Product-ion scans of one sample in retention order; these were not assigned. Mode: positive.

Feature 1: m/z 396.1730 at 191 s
• 70.0633 0.084
• 70.0674 0.196
• 82.0727 0.049
• 84.0811 0.175
• 91.0546 0.077
• 120.0808 0.063
• 121.0849 0.054
• 129.0772 0.054
• 130.0881 0.094
• 144.1024 1.000
• 150.0932 0.081
• 188.0989 0.049
• 221.0503 0.054
• 274.1237 0.044
• 274.1376 0.064
• 282.1830 0.047
• 291.1108 0.045
• 343.1667 0.099

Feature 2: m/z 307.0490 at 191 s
• 70.0669 0.133
• 106.0668 0.051
• 114.1018 0.089
• 122.0700 0.051
• 130.0494 0.104
• 130.0570 0.057
• 130.0708 0.106
• 134.0611 0.075
• 145.0306 0.465
• 149.0542 0.084
• 149.1485 0.054
• 156.0839 0.092
• 162.0582 0.123
• 177.0531 1.000
• 177.0617 0.449
• 178.0662 0.086
• 197.1047 0.115
• 289.1591 0.061

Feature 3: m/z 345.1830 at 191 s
• 72.0826 0.616
• 86.0983 0.504
• 127.0865 0.362
• 127.0957 0.148
• 141.1034 1.000
• 142.0865 0.125
• 152.0700 0.103
• 166.0841 0.142
• 169.0956 0.503
• 169.1044 0.174
• 183.1171 0.252
• 186.1238 0.479
• 186.1309 0.161
• 187.1076 0.214
• 200.1368 0.105
• 201.1248 0.345
• 212.0891 0.223
• 212.0980 0.234

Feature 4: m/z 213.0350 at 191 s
• 140.0501 0.174
• 167.0607 1.000
• 168.0639 0.103

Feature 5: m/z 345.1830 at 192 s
• 72.0813 0.328
• 86.0973 0.899
• 124.0767 0.141
• 127.0848 0.237
• 127.0929 0.151
• 141.1032 1.000
• 142.0900 0.147
• 152.0741 0.203
• 155.1235 0.150
• 156.1044 0.330
• 158.0955 0.133
• 169.1018 0.319
• 186.1264 0.543
• 187.1068 0.428
• 200.1478 0.132
• 201.1239 0.492
• 212.0911 0.205
• 264.1722 0.178

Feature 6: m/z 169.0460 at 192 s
• 115.0552 1.000
• 116.0494 0.044
• 116.0591 0.026
• 140.0525 0.024
• 142.0654 0.164
• 167.0630 0.050

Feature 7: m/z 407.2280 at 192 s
• 84.0827 0.188
• 85.0312 0.064
• 86.0963 0.296
• 116.0708 0.099
• 120.0808 1.000
• 120.0872 0.301
• 129.0983 0.143
• 129.1064 0.256
• 136.0785 0.064
• 148.0691 0.059
• 175.1224 0.094
• 233.1582 0.084
• 233.1692 0.201
• 295.1220 0.071
• 295.1389 0.130
• 323.1964 0.293
• 390.1448 0.077
• 407.2251 0.064

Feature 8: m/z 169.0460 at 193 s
• 115.0543 1.000
• 116.0528 0.049
• 140.0517 0.022
• 141.0575 0.025
• 142.0676 0.179

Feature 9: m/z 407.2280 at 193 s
• 84.0786 0.079
• 86.0972 0.238
• 116.0721 0.090
• 120.0809 1.000
• 120.0909 0.172
• 129.1018 0.469
• 130.0468 0.106
• 146.0634 0.080
• 147.0911 0.080
• 164.1074 0.131
• 173.0959 0.102
• 175.1193 0.344
• 210.1122 0.117
• 233.1677 0.233
• 245.1621 0.080
• 247.0551 0.081
• 323.1959 0.341
• 407.2309 0.080

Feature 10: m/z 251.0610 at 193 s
• 91.0544 0.337
• 92.0601 0.036
• 115.0516 0.036
• 117.0780 0.038
• 119.0501 0.748
• 120.0518 0.034
• 129.0336 0.141
• 132.0208 0.034
• 147.0446 0.688
• 148.0471 0.034
• 162.0311 0.032
• 163.0400 0.056
• 164.0458 0.036
• 175.0394 1.000
• 176.0433 0.070
• 179.0662 0.029
• 179.0770 0.047
• 207.0655 0.227

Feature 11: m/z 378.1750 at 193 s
• 70.0643 0.151
• 74.0606 0.097
• 110.0936 0.139
• 110.0994 0.131
• 120.0834 0.130
• 127.0858 0.230
• 138.0902 0.149
• 138.0961 0.127
• 148.0431 0.130
• 155.1192 0.837
• 162.1213 0.087
• 169.0579 0.104
• 180.1058 0.115
• 196.1423 0.098
• 201.1305 0.186
• 219.1170 1.000
• 240.1828 0.102
• 361.2038 0.106

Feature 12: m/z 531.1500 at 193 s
• 119.0552 0.021
• 147.0426 0.021
• 175.0403 0.138
• 207.0660 1.000
• 208.0696 0.067
• 473.1531 0.025
• 513.2449 0.101

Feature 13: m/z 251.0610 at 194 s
• 91.0550 0.298
• 115.0521 0.027
• 115.0616 0.028
• 119.0495 0.750
• 129.0347 0.093
• 136.0530 0.027
• 147.0443 0.611
• 148.0473 0.040
• 149.0238 0.033
• 151.0441 0.029
• 163.0376 0.032
• 164.0469 0.076
• 175.0394 1.000
• 176.0423 0.073
• 179.0720 0.052
• 207.0668 0.251
• 208.0376 0.029
• 235.0588 0.037

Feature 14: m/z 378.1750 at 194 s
• 70.0652 0.106
• 72.0821 0.104
• 110.0965 0.166
• 110.1027 0.104
• 124.0780 0.073
• 127.0886 0.145
• 138.0938 0.121
• 139.0739 0.113
• 155.1189 1.000
• 180.0985 0.094
• 180.1066 0.098
• 219.1142 0.664
• 219.1244 0.146
• 275.9980 0.076
• 282.1548 0.104
• 296.2062 0.078
• 314.2134 0.116
• 378.1798 0.701

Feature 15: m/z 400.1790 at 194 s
• 86.0947 0.046
• 86.1015 0.042
• 104.1068 0.424
• 104.1131 0.125
• 105.1079 0.021
• 111.0909 0.023
• 124.9979 0.021
• 127.0393 0.024
• 184.0731 1.000
• 185.0829 0.047
• 217.1468 0.081
• 248.0560 0.030
• 258.1212 0.026
• 263.0645 0.024
• 309.1693 0.029
• 336.1920 0.045
• 382.2069 0.026

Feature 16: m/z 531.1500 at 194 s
• 72.0823 0.021
• 147.0482 0.021
• 175.0393 0.154
• 207.0664 1.000
• 208.0652 0.048
• 208.0743 0.042
• 225.0780 0.029
• 250.0966 0.020
• 251.1452 0.025
• 310.1263 0.022
• 473.1460 0.052
• 513.2422 0.114
• 514.2427 0.057

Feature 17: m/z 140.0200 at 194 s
• 62.0173 0.021
• 63.0224 0.024
• 87.0225 0.040
• 88.0208 0.028
• 111.0103 0.020
• 113.0394 1.000
• 114.0333 0.128
• 114.0432 0.129
• 115.0484 0.043

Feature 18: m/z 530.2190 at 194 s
• 161.0481 0.067
• 163.0471 0.048
• 171.1143 0.082
• 175.0431 0.205
• 207.0650 0.517
• 215.1125 0.053
• 251.0907 0.054
• 341.1036 0.168
• 398.1634 0.050
• 424.1422 0.111
• 424.2322 0.048
• 476.2318 0.048
• 494.2340 0.057
• 495.2195 0.089
• 512.2393 1.000
• 512.2592 0.238
• 513.2371 0.175
• 513.2585 0.128

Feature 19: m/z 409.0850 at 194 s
• 116.0691 0.058
• 136.0798 0.171
• 146.0643 0.081
• 167.0886 0.054
• 185.0385 0.067
• 214.1205 0.092
• 215.0922 0.086
• 246.0524 0.094
• 247.0614 1.000
• 248.0661 0.124
• 250.1310 0.074
• 251.1068 0.114
• 264.1181 0.060
• 266.1928 0.110
• 345.1094 0.072
• 392.2202 0.074
• 405.1384 0.062
• 407.2036 0.064

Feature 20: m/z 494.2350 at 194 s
• 84.0796 0.438
• 86.0954 0.222
• 110.0755 0.201
• 144.1027 0.622
• 156.0782 0.683
• 186.1167 0.227
• 187.0634 0.211
• 199.1798 0.248
• 246.1386 0.252
• 269.1644 0.347
• 288.1537 0.489
• 348.2023 0.894
• 398.1775 0.298
• 416.1792 0.184
• 416.1985 0.221
• 434.1946 1.000
• 434.2103 0.991
• 435.2098 0.193

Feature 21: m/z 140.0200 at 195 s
• 63.0238 0.049
• 80.9739 0.031
• 87.0220 0.027
• 87.0264 0.059
• 88.0315 0.023
• 97.0367 0.026
• 99.0109 0.041
• 113.0391 1.000
• 114.0338 0.212
• 114.0482 0.077
• 115.0540 0.033

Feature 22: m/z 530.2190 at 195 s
• 120.0815 0.038
• 137.0626 0.039
• 165.0537 0.077
• 207.0672 0.331
• 251.0952 0.054
• 283.1368 0.038
• 323.0985 0.046
• 341.1002 0.165
• 391.1801 0.036
• 398.1730 0.070
• 424.1469 0.102
• 494.2216 0.061
• 494.2397 0.109
• 495.2151 0.037
• 495.2503 0.037
• 512.2394 1.000
• 513.2417 0.278
• 513.2788 0.039

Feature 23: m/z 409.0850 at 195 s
• 84.0813 0.077
• 92.0553 0.074
• 119.0584 0.086
• 124.0469 0.077
• 136.0761 0.188
• 175.1197 0.183
• 175.1322 0.067
• 185.0412 0.286
• 191.0844 0.072
• 246.0465 0.097
• 247.0571 1.000
• 247.0699 0.145
• 248.0634 0.132
• 251.1028 0.085
• 266.1906 0.112
• 306.2231 0.070
• 346.1785 0.072
• 374.1346 0.076

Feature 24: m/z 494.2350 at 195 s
• 84.0822 0.504
• 84.0891 0.119
• 127.0401 0.099
• 144.1019 0.568
• 151.0376 0.076
• 156.0809 0.422
• 186.1163 0.154
• 227.1785 0.076
• 269.1611 0.166
• 270.1279 0.110
• 288.1471 0.364
• 289.1538 0.101
• 348.1994 0.793
• 349.2077 0.160
• 398.1832 0.149
• 416.1989 0.141
• 434.2051 1.000
• 435.2042 0.117

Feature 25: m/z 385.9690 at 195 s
• 86.0995 0.052
• 127.0341 0.101
• 147.0211 0.090
• 147.0282 0.053
• 157.0081 0.109
• 159.0057 0.083
• 171.0229 0.220
• 185.0031 0.124
• 186.0087 0.210
• 186.0185 0.089
• 199.0180 0.663
• 205.0109 0.507
• 230.9887 0.140
• 231.9964 0.078
• 234.9661 0.294
• 262.9616 1.000
• 274.0541 0.065
• 310.9649 0.130

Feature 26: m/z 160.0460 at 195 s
• 89.0407 0.170
• 90.0415 0.053
• 90.0476 0.163
• 91.0530 0.030
• 101.0399 0.090
• 102.0479 0.210
• 116.0469 0.022
• 117.0575 1.000
• 118.0614 0.069
• 128.0491 0.104
• 128.0586 0.054
• 129.0583 0.301
• 130.0642 0.038
• 144.0456 0.062
• 145.0532 0.127

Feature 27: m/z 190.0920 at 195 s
• 89.0395 0.225
• 105.0720 0.122
• 116.0499 0.107
• 116.0633 0.097
• 117.0540 0.096
• 120.0821 0.439
• 130.0685 0.110
• 130.0860 0.095
• 132.0848 0.126
• 146.0965 0.538
• 147.1028 0.578
• 147.1164 0.165
• 148.1067 0.237
• 148.1148 0.886
• 162.0918 1.000
• 163.1049 0.114
• 172.1206 0.210
• 188.1051 0.096

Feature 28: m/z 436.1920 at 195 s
• 107.0517 0.211
• 155.1151 0.273
• 172.0629 0.218
• 172.1451 0.227
• 176.1094 0.317
• 187.0447 0.185
• 237.0968 0.188
• 243.0875 0.149
• 244.0972 0.878
• 247.0746 0.173
• 265.0856 1.000
• 265.0974 0.346
• 266.0954 0.164
• 275.1384 0.267
• 301.1581 0.163
• 322.1479 0.236
• 348.1291 0.281
• 418.2098 0.149

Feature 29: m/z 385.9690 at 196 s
• 147.0236 0.267
• 157.0071 0.172
• 159.0063 0.078
• 162.9439 0.075
• 171.0239 0.292
• 173.0393 0.057
• 184.9988 0.084
• 186.0059 0.153
• 186.0162 0.186
• 199.0173 0.857
• 205.0103 0.563
• 230.9878 0.128
• 231.9974 0.181
• 234.9677 0.208
• 262.9617 1.000
• 263.9628 0.074
• 274.0453 0.076
• 310.9680 0.234

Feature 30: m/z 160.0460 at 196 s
• 78.0475 0.022
• 89.0389 0.153
• 90.0467 0.214
• 91.0557 0.021
• 101.0380 0.068
• 102.0468 0.164
• 116.0481 0.033
• 117.0576 1.000
• 118.0584 0.037
• 128.0497 0.151
• 128.0583 0.033
• 129.0580 0.307
• 130.0599 0.034
• 130.0676 0.028
• 144.0521 0.021
• 145.0534 0.177

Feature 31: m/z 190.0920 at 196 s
• 117.0537 0.120
• 118.0746 0.088
• 120.0791 0.181
• 131.0351 0.093
• 132.0777 0.115
• 132.0841 0.188
• 134.0541 0.130
• 143.0887 0.119
• 144.0459 0.123
• 144.0787 0.101
• 146.0968 0.353
• 147.1061 0.388
• 148.1106 1.000
• 149.1173 0.193
• 162.0934 0.574
• 172.0415 0.095
• 172.1100 0.173
• 172.1171 0.340

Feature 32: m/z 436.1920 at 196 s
• 113.0725 0.154
• 155.1181 0.414
• 171.0455 0.155
• 172.0707 0.159
• 172.1444 0.319
• 176.1083 0.318
• 187.0366 0.240
• 219.0776 0.111
• 244.0994 0.459
• 265.0875 1.000
• 266.0880 0.172
• 281.1475 0.112
• 293.1442 0.125
• 301.1580 0.281
• 322.1428 0.127
• 348.1219 0.234
• 419.1921 0.116
• 436.1947 0.165

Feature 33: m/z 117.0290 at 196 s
• 63.0214 0.020
• 89.0388 1.000
• 90.0454 0.391
• 91.0531 0.049

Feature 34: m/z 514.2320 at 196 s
• 160.0771 0.042
• 169.1423 0.030
• 197.1258 0.046
• 284.1159 0.026
• 325.1115 0.100
• 326.1127 0.037
• 352.1181 0.030
• 382.1665 0.037
• 408.1373 0.032
• 408.1501 0.040
• 425.1733 0.033
• 468.2542 0.035
• 478.2477 0.034
• 484.2429 0.098
• 485.2568 0.063
• 496.2445 1.000
• 497.2462 0.239
• 497.2708 0.105

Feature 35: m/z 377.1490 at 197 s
• 70.0692 0.217
• 116.0670 0.179
• 120.0816 1.000
• 127.0855 0.149
• 155.1193 0.276
• 166.0859 0.170
• 174.1008 0.157
• 175.0845 0.197
• 180.0992 0.273
• 185.0954 0.250
• 200.1317 0.357
• 215.1247 0.474
• 217.0946 0.210
• 219.1168 0.479
• 219.1278 0.226
• 227.1272 0.140
• 253.1243 0.144
• 319.1337 0.232

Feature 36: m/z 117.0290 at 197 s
• 89.0390 1.000
• 90.0462 0.328
• 91.0529 0.039

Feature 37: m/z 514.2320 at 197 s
• 116.0795 0.032
• 169.0946 0.025
• 268.1794 0.025
• 288.1149 0.027
• 325.0971 0.035
• 325.1124 0.055
• 326.1226 0.033
• 408.1491 0.041
• 426.1466 0.036
• 426.1655 0.044
• 443.1899 0.025
• 478.2388 0.025
• 479.2205 0.050
• 484.2334 0.036
• 484.2566 0.092
• 485.2538 0.041
• 496.2472 1.000
• 497.2473 0.358

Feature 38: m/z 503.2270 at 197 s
• 114.1031 0.133
• 131.1276 0.058
• 145.0300 0.076
• 175.0399 0.050
• 177.0548 1.000
• 178.0614 0.060
• 179.0705 0.057
• 201.0553 0.070
• 260.1403 0.097
• 288.1344 0.057
• 305.1614 0.071
• 306.1696 0.411
• 307.1739 0.069
• 325.1073 0.187
• 337.1089 0.063
• 355.1182 0.127
• 438.2022 0.163
• 455.2279 0.084

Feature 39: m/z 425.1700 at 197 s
• 91.0531 0.269
• 91.0594 0.156
• 114.0558 1.000
• 127.0422 0.165
• 145.0512 0.124
• 174.0770 0.383
• 204.1031 0.213
• 205.0530 0.384
• 249.0769 0.510
• 263.0528 0.121
• 264.1326 0.148
• 295.0778 0.142
• 295.0897 0.167
• 335.1729 0.141
• 336.1801 0.255
• 336.1964 0.175
• 337.1861 0.136
• 341.1536 0.366

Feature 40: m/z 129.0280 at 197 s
• 76.0321 0.130
• 77.0394 0.097
• 78.0475 0.130
• 101.0380 0.111
• 102.0468 1.000
• 103.0438 0.075
• 103.0504 0.108
• 103.0578 0.038

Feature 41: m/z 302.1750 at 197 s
• 72.0810 0.821
• 86.0980 1.000
• 110.0726 0.343
• 111.0823 0.179
• 127.0752 0.393
• 130.9598 0.228
• 132.1021 0.657
• 132.1087 0.247
• 143.1168 0.669
• 148.9690 0.399
• 157.1297 0.213
• 157.1414 0.228
• 173.0779 0.350
• 176.9663 0.599
• 176.9757 0.200
• 185.1339 0.179
• 191.0760 0.159
• 220.9496 0.335

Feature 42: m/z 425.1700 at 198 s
• 91.0556 0.417
• 114.0553 1.000
• 127.0415 0.143
• 128.0715 0.109
• 145.0485 0.092
• 154.0516 0.113
• 172.0591 0.156
• 174.0752 0.275
• 174.0828 0.156
• 204.1015 0.206
• 249.0805 0.182
• 264.1207 0.116
• 272.1125 0.070
• 318.1175 0.109
• 336.1786 0.207
• 337.1853 0.096
• 341.1518 0.283
• 389.1747 0.112

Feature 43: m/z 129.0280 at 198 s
• 76.0322 0.074
• 77.0396 0.110
• 78.0455 0.070
• 78.0503 0.069
• 101.0395 0.125
• 102.0468 1.000
• 103.0417 0.059
• 103.0503 0.205

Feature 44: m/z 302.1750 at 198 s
• 72.0822 0.400
• 86.0935 0.697
• 86.1009 1.000
• 119.0191 0.176
• 127.0719 0.171
• 130.1095 0.184
• 132.0991 0.225
• 148.9689 0.223
• 157.1342 0.251
• 157.1420 0.392
• 176.9649 0.622
• 180.0839 0.364
• 184.1106 0.233
• 192.1853 0.168
• 197.0729 0.221
• 197.0818 0.170
• 220.9515 0.594
• 260.0963 0.197

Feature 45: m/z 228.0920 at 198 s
• 70.0682 0.058
• 82.0312 0.160
• 83.0892 0.095
• 84.0457 0.163
• 100.0378 0.096
• 100.0437 0.090
• 101.0150 0.113
• 101.0207 0.060
• 112.1124 0.122
• 123.0844 0.059
• 127.0455 0.092
• 128.0350 1.000
• 128.0623 0.049
• 129.0359 0.046
• 130.0467 0.062
• 130.0539 0.071
• 169.0825 0.046
• 183.0961 0.100

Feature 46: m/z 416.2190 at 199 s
• 86.0986 1.000
• 110.0731 0.275
• 114.0990 0.163
• 130.0518 0.137
• 132.1079 0.175
• 138.0681 0.140
• 143.1133 0.176
• 143.1201 0.383
• 150.0819 0.189
• 159.0824 0.151
• 171.1137 0.219
• 181.0647 0.250
• 186.0862 0.312
• 189.1227 0.211
• 191.0757 0.191
• 200.1446 0.138
• 357.0154 0.355
• 358.0321 0.152

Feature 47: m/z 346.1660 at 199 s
• 72.0780 0.101
• 72.0826 0.192
• 86.0964 0.103
• 120.0868 0.061
• 127.0859 0.140
• 127.0955 0.068
• 141.1042 0.105
• 142.0874 0.460
• 169.0943 0.085
• 169.1032 0.134
• 183.1161 0.091
• 184.0439 0.054
• 184.0991 0.057
• 187.1095 1.000
• 187.1320 0.057
• 188.1124 0.099
• 201.1248 0.455
• 267.1651 0.091

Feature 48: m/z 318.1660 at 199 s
• 72.0783 0.138
• 72.0822 0.358
• 86.0953 0.191
• 104.0249 0.095
• 111.0957 0.098
• 114.0636 0.111
• 132.1039 1.000
• 141.1016 0.093
• 170.0550 0.107
• 173.1306 0.373
• 193.0065 0.192
• 217.9531 0.115
• 219.1308 0.256
• 229.0550 0.203
• 236.9894 0.287
• 237.0026 0.344
• 237.0117 0.096
• 261.0811 0.125

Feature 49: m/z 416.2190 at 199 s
• 70.0651 0.163
• 86.0972 1.000
• 110.0737 0.215
• 120.0846 0.184
• 132.1033 0.243
• 143.1116 0.243
• 143.1222 0.275
• 155.1231 0.170
• 171.1157 0.486
• 172.0715 0.183
• 189.1240 0.249
• 191.0731 0.180
• 200.1391 0.227
• 201.1240 0.268
• 207.1041 0.257
• 223.1561 0.249
• 252.1600 0.214
• 357.0237 0.642

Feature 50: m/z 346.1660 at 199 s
• 72.0819 0.456
• 86.0938 0.124
• 86.1027 0.176
• 112.0741 0.108
• 127.0935 0.272
• 135.0825 0.127
• 138.0912 0.111
• 141.1079 0.189
• 142.0807 0.190
• 142.0883 0.520
• 143.0937 0.115
• 164.0686 0.170
• 169.0975 0.160
• 181.0705 0.124
• 183.1125 0.172
• 184.0376 0.156
• 187.1078 1.000
• 201.1264 0.674

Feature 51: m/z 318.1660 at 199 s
• 72.0834 0.534
• 86.0977 0.191
• 99.0611 0.297
• 115.0584 0.183
• 128.0678 0.177
• 132.1018 1.000
• 159.1101 0.223
• 173.1254 0.266
• 178.0746 0.186
• 193.0075 0.389
• 196.0747 0.174
• 197.0760 0.183
• 219.1439 0.355
• 219.9479 0.212
• 236.9973 0.717
• 257.1553 0.214
• 273.0850 0.226
• 286.1209 0.186

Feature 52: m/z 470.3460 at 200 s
• 114.0907 0.038
• 160.0768 0.035
• 162.0376 1.000
• 163.0399 0.059
• 209.1647 0.121
• 210.1494 0.166
• 210.1629 0.038
• 227.1803 0.038
• 244.2029 0.072
• 336.2226 0.039
• 336.2376 0.038
• 337.2113 0.042
• 343.3109 0.085
• 357.2966 0.038
• 435.3294 0.063
• 435.3443 0.056
• 453.3458 0.233
• 454.3450 0.044

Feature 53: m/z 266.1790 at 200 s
• 83.0641 0.068
• 84.0457 0.068
• 93.0703 0.053
• 105.0346 0.059
• 108.0840 0.171
• 110.0974 1.000
• 111.0990 0.095
• 119.0400 0.106
• 121.0972 0.047
• 152.1433 0.461
• 153.1538 0.068
• 164.1472 0.057
• 178.1162 0.056
• 184.1418 0.127
• 192.1765 0.709
• 193.1864 0.112
• 196.0999 0.053
• 211.0719 0.050

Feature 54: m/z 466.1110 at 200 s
• 106.0298 0.080
• 106.0349 0.057
• 124.0368 0.171
• 124.0505 0.050
• 140.1101 0.025
• 149.0216 0.024
• 155.0662 0.027
• 160.0768 0.044
• 164.0784 0.022
• 181.0509 1.000
• 182.0536 0.065
• 226.0023 0.026
• 250.0693 0.076
• 268.0836 0.146
• 268.0971 0.043
• 304.1620 0.027
• 383.9820 0.029
• 385.9671 0.032

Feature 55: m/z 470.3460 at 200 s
• 114.0941 0.049
• 162.0381 1.000
• 163.0431 0.054
• 209.1683 0.060
• 210.1481 0.070
• 227.1766 0.025
• 230.2225 0.025
• 241.1561 0.030
• 244.1995 0.027
• 244.2084 0.033
• 340.2714 0.051
• 343.3055 0.052
• 357.2936 0.030
• 435.3346 0.039
• 452.3503 0.036
• 452.3718 0.030
• 453.3466 0.153
• 454.3513 0.043

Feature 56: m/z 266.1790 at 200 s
• 87.0422 0.059
• 91.0559 0.066
• 94.0273 0.063
• 94.0659 0.057
• 97.0617 0.064
• 107.0662 0.064
• 110.0983 1.000
• 139.0869 0.055
• 145.0702 0.069
• 152.1382 0.251
• 152.1480 0.235
• 185.1033 0.059
• 187.0751 0.107
• 191.1307 0.060
• 192.1739 0.609
• 192.1826 0.144
• 193.1751 0.088
• 204.1407 0.072

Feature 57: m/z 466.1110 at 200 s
• 81.0338 0.030
• 106.0309 0.066
• 109.0321 0.030
• 124.0398 0.244
• 124.0487 0.044
• 127.0354 0.027
• 149.0269 0.028
• 160.0836 0.040
• 181.0506 1.000
• 182.0532 0.044
• 182.0636 0.030
• 199.0617 0.024
• 250.0710 0.109
• 268.0821 0.087
• 305.1469 0.040
• 310.1155 0.027
• 383.9796 0.027
• 385.9727 0.025

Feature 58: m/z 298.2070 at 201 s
• 79.0517 0.052
• 107.0841 0.054
• 109.0316 0.053
• 112.1117 1.000
• 112.1184 0.454
• 113.1120 0.123
• 113.1205 0.110
• 113.9634 0.058
• 120.0825 0.059
• 127.0625 0.096
• 153.1106 0.088
• 200.1374 0.056
• 201.0731 0.053
• 202.1274 0.112
• 207.1497 0.777
• 218.1329 0.059
• 225.1689 0.070
• 284.0783 0.091

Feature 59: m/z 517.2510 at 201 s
• 117.0544 0.034
• 145.0544 0.042
• 146.0611 0.033
• 160.0770 1.000
• 161.0674 0.029
• 161.0782 0.055
• 165.0083 0.033
• 175.0482 0.029
• 177.0554 0.114
• 240.1467 0.026
• 258.1447 0.041
• 258.1801 0.027
• 275.0561 0.040
• 288.1295 0.026
• 325.1154 0.027
• 355.1245 0.066
• 398.2191 0.034
• 398.2592 0.028

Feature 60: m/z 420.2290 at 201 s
• 70.0622 0.318
• 86.0949 0.189
• 128.0733 0.224
• 130.0871 0.206
• 144.1017 0.294
• 156.1023 0.365
• 160.0757 0.229
• 183.1456 0.212
• 211.1650 0.179
• 218.1442 0.289
• 241.1524 0.218
• 283.6909 1.000
• 283.7087 0.275
• 284.1945 0.300
• 287.1566 0.224
• 319.2056 0.216
• 319.2177 0.428
• 403.1087 0.215

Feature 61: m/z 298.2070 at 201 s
• 83.0903 0.075
• 83.9942 0.088
• 110.0760 0.096
• 112.1129 1.000
• 112.1187 0.277
• 113.1146 0.068
• 120.0825 0.183
• 131.0519 0.075
• 168.1116 0.067
• 173.0318 0.100
• 207.1427 0.131
• 207.1529 0.277
• 208.1627 0.081
• 221.0819 0.074
• 235.0871 0.099
• 263.1757 0.067
• 279.1704 0.073
• 281.1606 0.068

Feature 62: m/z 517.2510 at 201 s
• 86.0991 0.152
• 145.0529 0.237
• 146.0711 0.098
• 160.0727 1.000
• 160.0803 0.805
• 161.0845 0.166
• 177.0543 0.441
• 178.0629 0.108
• 240.1411 0.097
• 240.1714 0.088
• 259.1572 0.086
• 275.0587 0.101
• 286.1805 0.076
• 325.2274 0.105
• 327.1141 0.080
• 337.1080 0.111
• 355.1191 0.077
• 386.1953 0.107

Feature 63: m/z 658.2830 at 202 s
• 496.2440 1.000
• 497.2469 0.221

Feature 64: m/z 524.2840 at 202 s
• 169.1315 0.028
• 231.1349 0.319
• 328.1872 1.000
• 329.1913 0.141

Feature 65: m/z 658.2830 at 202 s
• 496.2439 1.000
• 497.2475 0.228

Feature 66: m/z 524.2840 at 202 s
• 169.1364 0.059
• 197.1257 0.024
• 197.1358 0.020
• 229.0477 0.027
• 231.1335 0.294
• 232.1428 0.044
• 294.1846 0.029
• 328.1889 1.000
• 329.1900 0.099
• 363.0663 0.026
• 391.1000 0.021
• 409.1078 0.036
• 409.1326 0.020

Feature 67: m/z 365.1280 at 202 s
• 81.0402 0.033
• 94.0789 0.022
• 119.0458 0.027
• 119.0526 0.038
• 120.0831 0.109
• 121.0646 0.029
• 136.0752 1.000
• 136.0825 0.367
• 139.0756 0.022
• 163.1104 0.023
• 165.0422 0.027
• 173.1281 0.041
• 179.1209 0.023
• 207.1130 0.135
• 221.1298 0.076
• 295.1443 0.032
• 295.1810 0.032
• 306.1656 0.029

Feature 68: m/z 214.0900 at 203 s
• 106.0668 0.078
• 198.0912 0.656
• 199.0992 1.000
• 200.1027 0.090

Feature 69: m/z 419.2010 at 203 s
• 70.0638 0.146
• 70.0730 0.075
• 114.0573 0.133
• 120.0797 0.148
• 152.0636 0.064
• 156.1058 0.087
• 174.0817 0.065
• 217.0272 0.086
• 217.1349 1.000
• 219.1484 0.193
• 219.1576 0.064
• 221.1025 0.120
• 245.1303 0.223
• 247.1514 0.109
• 265.0875 0.072
• 375.1537 0.092
• 375.1673 0.242
• 401.1428 0.122

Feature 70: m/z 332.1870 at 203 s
• 70.0653 0.193
• 72.0810 0.486
• 72.0869 0.149
• 127.0494 0.154
• 128.1071 1.000
• 132.0995 0.136
• 138.0922 0.214
• 138.1003 0.187
• 173.1286 0.461
• 187.1469 0.418
• 214.1981 0.165
• 215.1484 0.230
• 233.1274 0.161
• 233.1568 0.208
• 234.1178 0.146
• 251.1390 0.202
• 273.1097 0.156
• 287.0809 0.150

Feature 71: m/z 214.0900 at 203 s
• 106.0655 0.070
• 198.0912 0.659
• 199.0988 1.000
• 200.1039 0.076

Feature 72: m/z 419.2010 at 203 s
• 70.0644 0.262
• 120.0825 0.261
• 155.1287 0.094
• 156.0994 0.152
• 171.0223 0.124
• 174.0835 0.083
• 187.0644 0.083
• 207.0632 0.083
• 217.0304 0.358
• 217.1349 1.000
• 218.1279 0.099
• 221.0976 0.190
• 245.1281 0.295
• 246.1298 0.122
• 247.0824 0.090
• 358.0992 0.140
• 375.1486 0.094
• 375.1688 0.392

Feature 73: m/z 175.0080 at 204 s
• 63.0247 0.156
• 65.0418 0.181
• 70.0600 0.143
• 70.0642 0.326
• 89.0419 0.874
• 91.0543 1.000
• 103.0613 0.145
• 104.0279 0.128
• 117.0329 0.475
• 117.0651 0.126
• 118.0333 0.117
• 119.0520 0.320
• 132.0811 0.333
• 133.0486 0.238
• 143.0885 0.126
• 146.0976 0.188
• 160.0732 0.148
• 160.1171 0.139

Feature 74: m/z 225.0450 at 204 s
• 89.0348 0.205
• 91.0534 0.802
• 91.0601 0.571
• 117.0392 0.148
• 118.0410 0.272
• 118.0490 0.151
• 119.0517 1.000
• 129.0318 0.182
• 129.0379 0.386
• 147.0479 0.644
• 149.0189 0.179
• 149.0267 0.458
• 154.0710 0.182
• 175.0357 0.203
• 177.0152 0.238
• 179.0642 0.157
• 192.0429 0.716
• 206.0932 0.257

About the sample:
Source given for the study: cover crops
Preparation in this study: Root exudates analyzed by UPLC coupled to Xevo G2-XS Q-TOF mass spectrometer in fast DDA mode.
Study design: Root exudates of about 19 cover crop species were profiled by untapped LC-MS/MS in data-dependent acquisition mode. Each species has about three replicates, alongside pooled QC and blank samples. The design supports comparing exudate profiles between species.
Material: root exudate
Dataset: CoverCrop RootExudates LCMS/MS DDA
